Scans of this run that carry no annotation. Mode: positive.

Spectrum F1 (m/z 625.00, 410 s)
peak_mz = 149.0235 207.0655 265.1075 272.2377 284.2372 447.2926 461.2719 491.3193 505.2984 511.1577 512.1615 535.3455 536.3488 593.3501
Abund = 26 29 33 19 19 12 36 50 47 100 25 63 16 13

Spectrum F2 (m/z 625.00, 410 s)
peak_mz = 149.0235 207.0656 265.1075 272.2378 284.2372 461.2720 491.3189 505.2982 511.1575 512.1610 535.3452 536.3481 549.3240 593.3502
Abund = 26 30 33 17 17 30 44 45 100 24 69 16 12 13

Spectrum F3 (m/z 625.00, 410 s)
peak_mz = 149.0238 207.0656 265.1078 272.2378 284.2378 461.2720 491.3193 505.2985 511.1578 512.1616 535.3453 536.3488 549.3244 593.3506
Abund = 25 28 32 18 20 28 42 50 100 24 80 20 14 14

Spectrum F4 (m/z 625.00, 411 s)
peak_mz = 149.0236 207.0657 265.1076 272.2377 284.2376 461.2724 491.3192 505.2986 511.1582 512.1616 535.3453 536.3495 549.3244 579.3710
Abund = 25 29 32 23 23 27 44 58 95 23 100 25 20 20

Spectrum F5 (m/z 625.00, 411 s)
peak_mz = 149.0236 207.0657 265.1082 272.2375 284.2378 461.2720 491.3193 505.2985 511.1581 512.1614 535.3455 536.3491 549.3244 579.3715
Abund = 21 24 24 21 22 21 37 58 70 17 100 25 22 24

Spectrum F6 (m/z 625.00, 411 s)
peak_mz = 149.0237 207.0658 265.1079 272.2377 284.2376 461.2722 491.3194 505.2986 511.1581 515.2619 535.3458 536.3489 549.3248 579.3717
Abund = 23 24 21 21 21 17 33 57 60 20 100 25 24 30

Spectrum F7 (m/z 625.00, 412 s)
peak_mz = 149.0237 207.0658 265.1080 272.2380 274.2741 453.1161 491.3190 505.2989 511.1581 515.2625 535.3457 536.3493 549.3248 579.3718
Abund = 40 34 23 21 30 29 29 55 63 24 100 25 23 38

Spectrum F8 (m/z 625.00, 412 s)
peak_mz = 149.0235 207.0654 265.1075 274.2744 297.0395 355.0814 453.1154 491.3188 505.2983 511.1577 515.2620 535.3451 536.3484 579.3714
Abund = 75 50 31 54 38 29 73 25 54 68 25 100 25 46

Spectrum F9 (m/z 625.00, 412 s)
peak_mz = 149.0236 189.0550 207.0655 265.1077 274.2743 297.0397 355.0814 413.1234 453.1157 454.1189 505.2986 511.1577 535.3453 579.3717
Abund = 91 31 54 28 49 55 41 24 100 23 38 50 72 43

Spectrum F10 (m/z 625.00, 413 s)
peak_mz = 149.0234 189.0548 207.0653 265.1075 274.2741 297.0395 355.0813 413.1231 453.1154 454.1187 505.2984 511.1570 535.3449 579.3710
Abund = 88 32 47 21 30 55 43 26 100 23 25 30 50 36

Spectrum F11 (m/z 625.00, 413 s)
peak_mz = 149.0234 189.0547 207.0653 265.1076 274.2740 297.0393 355.0811 413.1235 453.1157 454.1191 505.2979 511.1573 535.3449 579.3710
Abund = 88 32 45 17 17 58 44 26 100 25 21 19 43 38

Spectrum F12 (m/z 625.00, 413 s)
peak_mz = 149.0235 189.0549 207.0654 265.1076 289.1887 297.0396 355.0810 413.1231 453.1154 454.1185 505.2982 535.3448 549.3242 579.3712
Abund = 85 30 42 14 24 57 44 27 100 24 19 40 18 41

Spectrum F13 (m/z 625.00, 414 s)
peak_mz = 149.0235 189.0549 207.0654 289.1888 297.0395 355.0812 381.1882 413.1230 453.1154 454.1186 505.2980 535.3450 549.3238 579.3711
Abund = 83 28 41 40 53 42 20 26 100 23 20 44 21 51

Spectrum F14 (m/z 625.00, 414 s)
peak_mz = 149.0236 189.0551 207.0656 289.1891 297.0397 355.0816 381.1888 413.1234 453.1156 454.1190 505.2983 535.3453 549.3246 579.3716
Abund = 88 27 46 71 52 42 29 26 100 22 23 56 31 76

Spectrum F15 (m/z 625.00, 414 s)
peak_mz = 149.0235 207.0656 289.1891 297.0398 355.0815 381.1885 413.1233 453.1155 505.2983 511.1581 535.3455 549.3247 579.3716 580.3751
Abund = 74 42 95 39 32 28 21 81 24 22 64 39 100 28

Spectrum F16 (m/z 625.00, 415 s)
peak_mz = 149.0236 207.0656 289.1891 297.0397 327.1420 355.0814 453.1154 505.2984 511.1578 535.3453 549.3243 579.3713 580.3747 623.3975
Abund = 57 34 85 26 24 21 61 20 24 57 38 100 28 22

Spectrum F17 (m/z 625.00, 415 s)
peak_mz = 149.0235 189.0549 207.0656 289.1889 297.0396 327.1419 355.0815 453.1158 511.1574 535.3452 549.3245 579.3712 580.3748 623.3972
Abund = 62 16 34 62 30 34 22 69 22 51 38 100 27 26

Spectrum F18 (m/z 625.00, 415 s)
peak_mz = 149.0234 189.0548 207.0653 289.1889 297.0395 327.1417 355.0811 453.1154 454.1188 535.3450 549.3241 579.3712 580.3747 623.3970
Abund = 77 21 40 40 39 43 30 93 21 46 37 100 29 33

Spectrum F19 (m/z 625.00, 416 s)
peak_mz = 149.0234 189.0549 207.0654 289.1886 297.0395 327.1417 355.0812 453.1153 454.1188 535.3449 549.3241 579.3713 580.3748 623.3972
Abund = 78 21 37 21 39 37 31 100 22 38 33 90 25 36

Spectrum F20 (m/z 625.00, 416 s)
peak_mz = 149.0235 189.0550 207.0655 297.0399 327.1418 355.0812 413.1230 453.1154 454.1190 535.3450 549.3246 579.3713 580.3748 623.3975
Abund = 75 20 35 38 29 30 18 100 22 34 32 89 24 44

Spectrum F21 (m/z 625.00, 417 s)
peak_mz = 149.0234 189.0548 207.0656 297.0397 327.1415 355.0813 453.1153 454.1187 535.3449 549.3241 579.3712 580.3748 593.3502 623.3978
Abund = 71 18 33 33 19 28 92 20 35 33 100 28 19 59

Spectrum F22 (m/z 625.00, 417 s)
peak_mz = 149.0236 189.0549 207.0657 284.2376 297.0396 355.0813 453.1156 454.1191 535.3449 549.3243 579.3714 580.3748 593.3504 623.3976
Abund = 58 14 29 16 25 22 73 17 32 32 100 28 22 69

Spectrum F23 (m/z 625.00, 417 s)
peak_mz = 149.0235 207.0656 272.2375 284.2372 297.0397 355.0813 453.1154 454.1189 535.3450 549.3248 579.3713 580.3750 593.3502 623.3974
Abund = 53 27 14 17 23 19 65 14 31 31 100 28 26 79

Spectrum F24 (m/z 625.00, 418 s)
peak_mz = 149.0236 207.0658 272.2376 284.2374 297.0395 355.0815 453.1158 454.1193 535.3453 549.3246 579.3715 580.3746 593.3505 623.3977
Abund = 53 26 15 17 23 18 63 13 29 30 100 29 29 91

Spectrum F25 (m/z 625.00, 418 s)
peak_mz = 149.0236 207.0657 225.1968 272.2376 284.2377 297.0396 355.0817 453.1156 535.3450 549.3250 579.3716 580.3751 593.3505 623.3976
Abund = 42 21 13 14 18 18 14 47 26 28 98 28 31 100

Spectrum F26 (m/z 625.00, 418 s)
peak_mz = 100.1124 149.0236 207.0656 225.1966 272.2374 284.2374 286.2527 453.1157 535.3448 549.3242 579.3712 580.3746 593.3506 623.3973
Abund = 14 27 14 26 13 16 10 29 22 23 85 24 30 100

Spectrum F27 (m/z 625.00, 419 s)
peak_mz = 100.1124 143.1182 149.0235 207.0654 225.1967 272.2376 284.2375 453.1157 535.3448 549.3242 579.3714 580.3750 593.3505 623.3975
Abund = 21 14 15 9 39 12 15 13 19 19 77 21 28 100

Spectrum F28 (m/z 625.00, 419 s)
peak_mz = 100.1123 143.1178 225.1965 268.2063 272.2375 284.2372 286.2525 535.3449 549.3237 571.2880 579.3711 580.3746 593.3505 623.3973
Abund = 23 16 46 9 12 14 9 17 15 9 69 19 27 100

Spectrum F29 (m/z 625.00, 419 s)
peak_mz = 100.1125 143.1181 225.1967 272.2375 284.2374 286.2528 531.2571 535.3448 549.3240 571.2878 579.3712 580.3749 593.3504 623.3975
Abund = 22 15 43 11 15 9 9 15 13 10 64 18 27 100

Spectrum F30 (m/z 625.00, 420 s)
peak_mz = 100.1127 143.1183 225.1969 272.2377 284.2380 286.2529 531.2573 535.3452 549.3248 571.2885 579.3718 580.3745 593.3512 623.3979
Abund = 16 12 32 11 15 10 12 13 11 8 58 16 27 100

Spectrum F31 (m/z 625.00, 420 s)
peak_mz = 100.1125 198.2220 225.1966 258.2423 272.2374 284.2372 286.2527 531.2568 535.3448 549.3242 579.3709 580.3743 593.3506 623.3972
Abund = 7 12 12 8 10 14 10 19 11 8 50 14 25 100

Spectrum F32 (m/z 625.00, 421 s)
peak_mz = 149.0236 198.2217 258.2427 272.2380 284.2372 286.2524 531.2565 535.3445 549.3233 579.3708 580.3745 593.3500 594.3541 623.3973
Abund = 7 13 10 10 15 11 21 10 6 47 13 23 7 100

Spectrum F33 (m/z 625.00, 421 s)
peak_mz = 149.0236 198.2220 207.0661 258.2429 272.2381 284.2375 286.2534 531.2570 532.2606 535.3443 579.3712 580.3751 593.3507 623.3978
Abund = 6 12 7 8 10 14 13 22 6 8 43 12 22 100

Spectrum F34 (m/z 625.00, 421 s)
peak_mz = 116.0706 270.2419 272.2383 284.2372 286.2527 330.2648 471.1988 491.2389 531.2571 535.3448 579.3712 580.3744 593.3503 623.3976
Abund = 12 19 11 16 14 8 8 9 23 7 43 12 22 100

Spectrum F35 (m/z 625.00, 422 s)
peak_mz = 116.0707 270.2427 271.2461 272.2393 284.2374 286.2526 330.2642 331.2679 491.2373 531.2568 579.3710 580.3741 593.3499 623.3971
Abund = 60 88 16 13 15 14 41 8 25 20 40 11 21 100

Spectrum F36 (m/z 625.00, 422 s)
peak_mz = 116.0709 270.2433 271.2462 272.2415 284.2371 286.2529 330.2643 331.2673 491.2372 492.2408 531.2571 579.3716 593.3508 623.3976
Abund = 79 100 21 8 7 7 53 11 25 6 8 17 9 46

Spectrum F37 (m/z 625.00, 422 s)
peak_mz = 74.0604 116.0707 270.2430 271.2459 272.2419 284.2370 286.2534 330.2648 331.2672 491.2366 492.2398 579.3709 593.3500 623.3970
Abund = 5 68 100 15 5 5 4 51 13 25 6 11 5 30

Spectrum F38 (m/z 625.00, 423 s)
peak_mz = 74.0605 116.0708 117.0749 270.2427 271.2465 284.2375 330.2651 331.2675 491.2368 492.2403 579.3712 593.3506 623.3975
Abund = 4 69 3 100 16 3 36 9 21 5 6 3 19

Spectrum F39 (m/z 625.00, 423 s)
peak_mz = 116.0709 270.2428 271.2458 284.2374 330.2647 331.2675 491.2365 492.2398 579.3708 623.3975
Abund = 67 100 14 3 32 7 21 5 6 18

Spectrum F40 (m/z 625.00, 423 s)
peak_mz = 116.0708 117.0734 270.2430 271.2461 272.2407 284.2375 286.2527 330.2640 331.2674 491.2363 492.2403 579.3704 593.3505 623.3975
Abund = 72 4 100 20 8 7 6 52 11 40 10 12 5 38

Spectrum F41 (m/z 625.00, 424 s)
peak_mz = 116.0707 240.2325 270.2426 271.2458 272.2391 284.2372 286.2526 330.2641 331.2674 491.2364 492.2399 531.2567 579.3701 623.3967
Abund = 65 17 100 17 11 13 12 50 9 47 11 9 18 64

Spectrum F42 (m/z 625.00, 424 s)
peak_mz = 116.0708 240.2327 265.1077 270.2426 271.2456 272.2382 284.2374 286.2529 298.2538 330.2647 491.2371 531.2571 579.3708 623.3974
Abund = 46 68 16 73 13 16 22 20 13 36 40 15 29 100

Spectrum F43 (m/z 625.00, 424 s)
peak_mz = 116.0706 207.0657 240.2326 241.2358 265.1072 270.2412 272.2378 284.2372 286.2527 330.2644 491.2380 511.1577 579.3704 623.3973
Abund = 15 13 100 16 22 25 12 18 17 11 16 23 21 79

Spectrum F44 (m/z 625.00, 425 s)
peak_mz = 149.0238 207.0654 240.2326 241.2361 265.1074 270.2392 272.2381 284.2375 286.2531 298.2535 445.2675 511.1576 579.3704 623.3972
Abund = 9 13 100 16 26 9 9 14 12 8 7 28 14 51

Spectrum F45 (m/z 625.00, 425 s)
peak_mz = 149.0237 207.0652 240.2322 241.2355 265.1071 272.2374 284.2371 286.2531 298.2533 511.1570 512.1612 579.3702 587.2819 623.3967
Abund = 10 15 100 16 30 8 13 13 9 37 9 13 8 46

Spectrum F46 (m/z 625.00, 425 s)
peak_mz = 149.0237 207.0655 240.2325 241.2358 265.1077 284.2371 286.2531 298.2532 435.1738 511.1573 512.1609 579.3700 587.2824 623.3972
Abund = 12 18 100 16 36 16 17 11 15 43 10 15 15 52

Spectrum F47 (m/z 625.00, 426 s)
peak_mz = 149.0236 207.0654 240.2327 265.1073 284.2375 286.2531 298.2537 435.1744 511.1577 565.1912 579.3701 587.1734 587.2831 623.3975
Abund = 16 23 100 44 25 29 19 28 52 19 22 22 38 75

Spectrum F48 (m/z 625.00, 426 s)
peak_mz = 240.2323 265.1068 284.2373 286.2529 298.2529 435.1740 511.1577 565.1902 566.1935 579.3708 587.1719 587.2828 588.1753 623.3968
Abund = 61 35 30 40 23 30 39 85 27 22 100 63 31 78

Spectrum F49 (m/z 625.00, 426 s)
peak_mz = 240.2324 265.1072 284.2374 286.2527 298.2534 457.1326 511.1567 565.1896 566.1934 587.1714 587.2828 588.1752 588.2867 623.3962
Abund = 10 10 11 18 9 11 10 86 28 100 32 32 9 27

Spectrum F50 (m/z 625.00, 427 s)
peak_mz = 265.1076 284.2372 286.2530 298.2532 457.1324 511.1566 565.1898 566.1931 587.1714 587.2831 588.1750 588.2878 589.1779 623.3964
Abund = 6 6 11 5 11 6 87 28 100 19 32 5 6 14

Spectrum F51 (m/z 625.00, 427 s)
peak_mz = 207.0652 265.1071 284.2367 286.2529 457.1323 511.1572 565.1899 566.1929 567.1962 587.1714 587.2835 588.1747 589.1777 623.3963
Abund = 5 7 5 8 11 8 88 29 5 100 16 32 6 10

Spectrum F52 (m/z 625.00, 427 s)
peak_mz = 149.0233 207.0652 265.1070 286.2528 457.1325 511.1565 565.1900 566.1929 567.1959 587.1716 587.2838 588.1751 589.1777 623.3961
Abund = 5 6 10 9 10 12 88 28 5 100 17 32 6 10

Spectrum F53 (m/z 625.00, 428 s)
peak_mz = 149.0234 207.0655 265.1071 284.2366 286.2530 298.2529 457.1327 511.1570 565.1904 566.1937 587.1716 587.2834 588.1755 623.3968
Abund = 9 10 18 7 13 7 10 21 88 28 100 21 32 14

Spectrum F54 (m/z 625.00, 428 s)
peak_mz = 149.0235 207.0652 265.1069 284.2370 286.2527 298.2526 511.1569 512.1608 565.1906 566.1936 587.1715 587.2828 588.1749 623.3963
Abund = 17 20 32 14 24 16 43 11 91 27 100 35 31 23

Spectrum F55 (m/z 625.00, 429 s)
peak_mz = 149.0234 207.0656 265.1074 284.2370 286.2529 298.2527 511.1571 512.1601 565.1917 566.1941 587.1717 587.2828 588.1752 623.3969
Abund = 33 39 65 28 53 32 79 19 90 26 100 59 30 44

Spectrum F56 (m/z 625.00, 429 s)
peak_mz = 112.1123 149.0232 207.0654 263.0825 265.1070 284.2368 286.2529 298.2528 389.2298 511.1568 565.1913 587.1722 587.2825 623.3962
Abund = 30 43 53 41 87 48 86 55 28 100 54 64 69 62

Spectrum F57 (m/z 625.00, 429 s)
peak_mz = 112.1123 149.0237 207.0656 263.0824 265.1072 280.2056 282.2217 284.2367 286.2529 298.2531 389.2295 511.1569 587.2825 623.3958
Abund = 34 43 53 63 83 32 34 51 100 61 35 91 55 65

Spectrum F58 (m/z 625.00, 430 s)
peak_mz = 112.1123 149.0235 207.0657 263.0821 265.1070 280.2059 282.2210 284.2371 286.2530 298.2528 389.2314 511.1565 587.2825 623.3965
Abund = 35 38 47 64 73 34 31 52 100 60 37 77 48 56

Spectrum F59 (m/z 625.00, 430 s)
peak_mz = 112.1118 149.0233 207.0655 263.0818 265.1070 280.2060 284.2370 286.2531 298.2528 389.2296 417.2259 511.1571 587.2823 623.3976
Abund = 34 35 46 60 74 36 53 100 69 40 35 81 50 54

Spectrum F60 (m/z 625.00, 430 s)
peak_mz = 112.1125 149.0238 207.0654 263.0818 265.1075 280.2063 284.2372 286.2530 298.2529 389.2315 417.2258 511.1573 587.2826 623.3973
Abund = 38 38 44 46 73 34 53 100 71 40 50 78 57 50

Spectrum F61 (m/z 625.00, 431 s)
peak_mz = 112.1122 149.0235 207.0659 265.1075 268.2065 284.2367 286.2526 298.2528 389.2307 417.2254 475.2413 511.1573 587.2827 623.3966
Abund = 41 37 42 67 36 57 100 79 37 59 37 71 59 47

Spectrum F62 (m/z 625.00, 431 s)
peak_mz = 112.1119 149.0235 207.0654 265.1074 284.2368 286.2532 298.2529 353.1566 389.2302 417.2257 475.2420 511.1579 587.2839 623.3970
Abund = 35 36 41 55 53 100 82 39 38 59 47 53 46 45

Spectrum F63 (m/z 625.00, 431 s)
peak_mz = 112.1124 207.0654 214.2531 265.1068 284.2369 286.2530 298.2533 331.1516 347.3057 353.1569 417.2251 475.2422 511.1569 623.3958
Abund = 37 39 51 47 50 100 83 44 39 52 47 47 36 41

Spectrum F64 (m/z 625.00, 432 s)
peak_mz = 112.1122 207.0658 214.2533 265.1076 284.2372 286.2533 298.2533 331.1524 347.3062 353.1580 411.2442 475.2439 559.2521 623.3961
Abund = 33 32 97 36 43 100 72 61 35 47 33 32 45 34

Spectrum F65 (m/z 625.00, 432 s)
peak_mz = 112.1122 149.0235 207.0654 214.2531 265.1076 284.2368 286.2530 296.2373 298.2529 331.1520 353.1571 411.2445 559.2512 623.3958
Abund = 22 22 23 100 23 31 70 21 49 59 25 24 36 21

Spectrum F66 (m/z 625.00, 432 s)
peak_mz = 112.1122 133.0870 149.0235 207.0659 214.2531 265.1066 284.2367 286.2529 296.2365 298.2528 331.1517 389.2299 411.2449 559.2511
Abund = 22 20 22 24 100 21 30 72 22 52 65 21 24 32

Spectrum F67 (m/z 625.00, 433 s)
peak_mz = 112.1122 149.0233 207.0654 214.2532 265.1082 280.2062 284.2367 286.2530 296.2378 298.2527 331.1510 411.2448 511.1572 519.3113
Abund = 26 28 29 100 28 28 36 92 29 73 68 35 27 25

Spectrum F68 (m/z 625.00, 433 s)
peak_mz = 112.1122 149.0235 207.0657 214.2532 280.2052 284.2370 286.2529 296.2378 298.2531 324.2435 331.1525 411.2439 491.2366 511.1576
Abund = 27 26 27 56 27 36 89 25 77 27 46 32 100 29

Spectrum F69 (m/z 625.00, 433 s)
peak_mz = 214.2531 237.1122 280.2050 284.2363 286.2528 298.2532 299.1827 324.2434 333.1671 411.2453 491.2361 492.2397 511.1574 513.2668
Abund = 7 10 6 8 20 18 6 7 9 7 100 25 6 6

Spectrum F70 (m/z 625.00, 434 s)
peak_mz = 159.0761 181.0571 209.1177 237.1122 286.2528 293.1748 298.2530 299.1827 333.1669 435.1732 491.2360 491.4600 492.2391 493.2414
Abund = 4 4 5 12 7 4 6 5 5 6 100 4 26 5

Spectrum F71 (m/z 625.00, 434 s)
peak_mz = 159.0765 181.0561 209.1174 237.1121 286.2531 293.1751 299.1835 333.1671 423.3617 435.1729 441.3721 491.2354 492.2399 507.2092
Abund = 7 6 8 21 5 7 7 5 6 8 7 100 21 5

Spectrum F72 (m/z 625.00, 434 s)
peak_mz = 159.0766 181.0558 209.1174 237.1123 293.1748 299.1828 333.1672 423.3618 435.1732 441.3720 491.2361 492.2398 507.2089 599.3937
Abund = 6 5 7 19 6 5 4 6 6 8 100 23 4 4

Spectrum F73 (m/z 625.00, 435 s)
peak_mz = 159.0763 181.0556 209.1170 237.1119 293.1746 299.1828 423.3614 435.1727 441.3718 491.2358 492.2380 493.2426 507.2089 599.3931
Abund = 6 4 6 17 6 3 6 5 7 100 21 3 3 3

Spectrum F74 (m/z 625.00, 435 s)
peak_mz = 159.0764 181.0556 209.1172 237.1120 293.1745 423.3616 435.1732 441.3719 491.2361 492.2385 493.2435
Abund = 5 3 5 14 5 5 5 6 100 21 3

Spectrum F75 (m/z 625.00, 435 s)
peak_mz = 159.0764 181.0561 209.1175 237.1123 293.1747 423.3619 435.1735 441.3722 491.2359 492.2395
Abund = 4 3 5 13 4 4 5 5 100 23

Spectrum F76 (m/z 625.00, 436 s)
peak_mz = 159.0764 209.1173 237.1122 293.1748 423.3616 435.1736 441.3722 491.2358 492.2386
Abund = 3 3 10 3 3 4 4 100 22

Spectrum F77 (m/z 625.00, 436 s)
peak_mz = 237.1122 435.1731 491.2358 492.2398
Abund = 8 3 100 22

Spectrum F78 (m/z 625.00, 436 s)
peak_mz = 209.1173 236.1430 237.1127 286.2529 298.2530 431.2612 435.1737 441.3722 491.2364 491.4603 492.2396 493.2433 505.3339 603.2778
Abund = 4 4 10 7 7 8 5 4 100 3 23 4 4 4

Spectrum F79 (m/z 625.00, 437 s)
peak_mz = 219.1868 236.1436 237.1127 286.2530 298.2527 300.2681 431.2611 433.2577 473.2506 491.2362 492.2400 495.1258 505.3334 511.1572
Abund = 7 8 9 17 17 7 25 8 9 100 23 14 10 9

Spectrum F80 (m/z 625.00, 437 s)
peak_mz = 219.1873 236.1435 266.1909 286.2527 298.2527 431.2612 433.2586 473.2501 491.2367 492.2398 495.1260 496.1294 505.3327 511.1568
Abund = 25 18 19 50 46 88 24 27 100 23 87 20 32 27

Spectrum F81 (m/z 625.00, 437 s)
peak_mz = 149.0239 219.1873 266.1913 286.2532 298.2528 431.2609 432.2639 433.2585 473.2508 491.2370 495.1263 496.1296 505.3330 511.1574
Abund = 13 19 12 32 30 69 14 15 21 27 100 24 26 18

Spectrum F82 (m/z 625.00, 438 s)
peak_mz = 180.1386 219.1872 286.2530 298.2530 431.2611 432.2643 433.2587 473.2505 491.2373 495.1259 496.1292 505.3334 511.1577 529.2779
Abund = 13 12 26 22 58 12 11 15 11 100 23 22 12 10

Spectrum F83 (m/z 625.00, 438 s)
peak_mz = 180.1382 286.2530 298.2529 431.2613 432.2644 433.2580 473.2507 475.2859 495.1257 496.1289 505.3336 511.1565 529.2772 575.4502
Abund = 15 24 20 60 12 11 13 10 100 23 26 10 9 10

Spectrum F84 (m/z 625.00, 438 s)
peak_mz = 180.1385 286.2528 298.2526 401.3157 431.2607 432.2637 433.2585 475.2857 495.1255 496.1290 505.3337 511.1570 529.2775 575.4490
Abund = 15 28 24 15 77 15 11 15 100 23 37 10 10 10

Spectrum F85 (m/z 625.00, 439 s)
peak_mz = 180.1385 286.2530 298.2528 401.3165 431.2610 432.2639 433.2585 475.2866 495.1259 496.1293 505.3341 506.3380 519.3145 607.3646
Abund = 12 32 25 30 100 21 13 20 82 19 52 13 11 11

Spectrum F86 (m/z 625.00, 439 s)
peak_mz = 262.1780 286.2534 298.2530 401.3161 431.2611 432.2648 433.2601 475.2867 495.1263 505.3342 506.3375 519.3128 569.2057 607.3664
Abund = 13 31 25 32 100 21 12 23 40 58 14 11 12 11

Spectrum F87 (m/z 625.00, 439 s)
peak_mz = 262.1774 286.2528 298.2528 401.3159 431.2611 432.2643 433.2601 475.2871 495.1264 505.3338 506.3376 519.3125 569.2073 607.3644
Abund = 19 26 23 25 100 20 12 26 17 64 16 13 13 9

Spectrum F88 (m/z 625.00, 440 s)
peak_mz = 262.1771 286.2528 298.2526 401.3154 431.2610 432.2639 433.2606 447.2117 475.2869 505.3340 506.3382 519.3129 569.2070 607.3652
Abund = 23 25 23 16 100 20 10 10 30 72 18 15 16 10

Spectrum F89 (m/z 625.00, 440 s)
peak_mz = 262.1775 286.2527 298.2532 431.2609 432.2642 433.2592 447.2105 475.2867 505.3341 506.3374 519.3129 549.3591 569.2062 607.3642
Abund = 22 24 23 100 20 10 23 34 85 21 19 10 21 10

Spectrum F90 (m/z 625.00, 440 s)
peak_mz = 262.1773 272.2569 286.2527 298.2527 300.2673 431.2611 432.2644 447.2104 475.2865 505.3339 506.3371 519.3129 549.3593 569.2054
Abund = 16 14 24 23 12 94 19 39 39 100 24 22 12 25

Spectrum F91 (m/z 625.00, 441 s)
peak_mz = 272.2570 286.2529 298.2529 300.2681 431.2607 432.2641 447.2098 475.2872 505.3340 506.3374 511.1572 519.3134 549.3589 569.2053
Abund = 12 20 20 13 75 16 46 37 100 24 12 24 13 25

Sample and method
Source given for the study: cover crops
Method: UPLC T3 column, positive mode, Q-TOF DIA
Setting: hydroponic
Material: root exudate
Project: CoverCrop RootExudates LCMS/MS DIA
Accession: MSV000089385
